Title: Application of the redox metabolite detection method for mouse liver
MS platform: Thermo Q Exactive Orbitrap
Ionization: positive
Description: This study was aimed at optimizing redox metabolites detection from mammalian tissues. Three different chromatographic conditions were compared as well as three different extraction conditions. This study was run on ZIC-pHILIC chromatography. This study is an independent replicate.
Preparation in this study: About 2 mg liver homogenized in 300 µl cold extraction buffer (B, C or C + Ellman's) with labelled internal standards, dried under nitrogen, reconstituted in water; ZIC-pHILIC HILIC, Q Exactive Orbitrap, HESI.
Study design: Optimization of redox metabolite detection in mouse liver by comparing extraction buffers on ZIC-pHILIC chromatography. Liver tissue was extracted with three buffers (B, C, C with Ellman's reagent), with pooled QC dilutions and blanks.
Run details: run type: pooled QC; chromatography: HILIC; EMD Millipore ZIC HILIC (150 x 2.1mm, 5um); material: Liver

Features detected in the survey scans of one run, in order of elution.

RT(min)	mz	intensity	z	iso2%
16.33	175.133	2.9e4	-	-
16.40	96.044	3.0e4	-	-
16.43	164.136	2.3e4	-	-
16.45	111.092	1.9e5	-	-
16.45	162.113	1.1e5	-	-
16.45	309.129	3.0e4	-	-
16.45	106.086	2.9e4	-	-
16.45	132.077	2.8e4	-	-
16.45	159.065	2.6e4	-	-
16.45	570.457	2.6e4	-	-
16.45	708.487	2.5e4	-	-
16.50	165.091	2.5e4	-	-
16.50	375.902	2.3e4	-	-
16.53	179.990	2.7e4	-	-
16.53	116.002	2.4e4	-	-
16.60	171.959	2.5e4	-	-
16.60	114.111	2.3e4	-	-
16.70	96.957	7.5e4	-	-
16.70	98.984	4.0e4	-	-
16.70	195.138	2.7e4	-	-
16.70	212.164	2.3e4	-	-
16.73	139.018	1.5e5	-	-
16.73	488.300	2.3e4	-	-
16.75	212.986	2.9e4	-	-
16.75	112.112	2.3e4	-	-
16.78	394.352	2.9e4	-	-
16.78	153.127	2.5e4	-	-
16.78	550.218	2.4e4	-	-
16.78	125.038	2.4e4	-	-
16.80	327.116	2.8e4	-	-
16.80	159.065	2.7e4	-	-
16.85	84.044	2.4e4	-	-
16.85	251.047	2.4e4	-	-
16.93	342.139	1.3e5	-	-
16.93	160.133	2.3e4	-	-
16.95	440.943	3.3e4	-	-
16.95	114.055	2.4e4	-	-
16.95	260.912	2.3e4	-	-
16.98	223.096	2.3e4	-	-
17.01	75.094	2.6e4	-	-
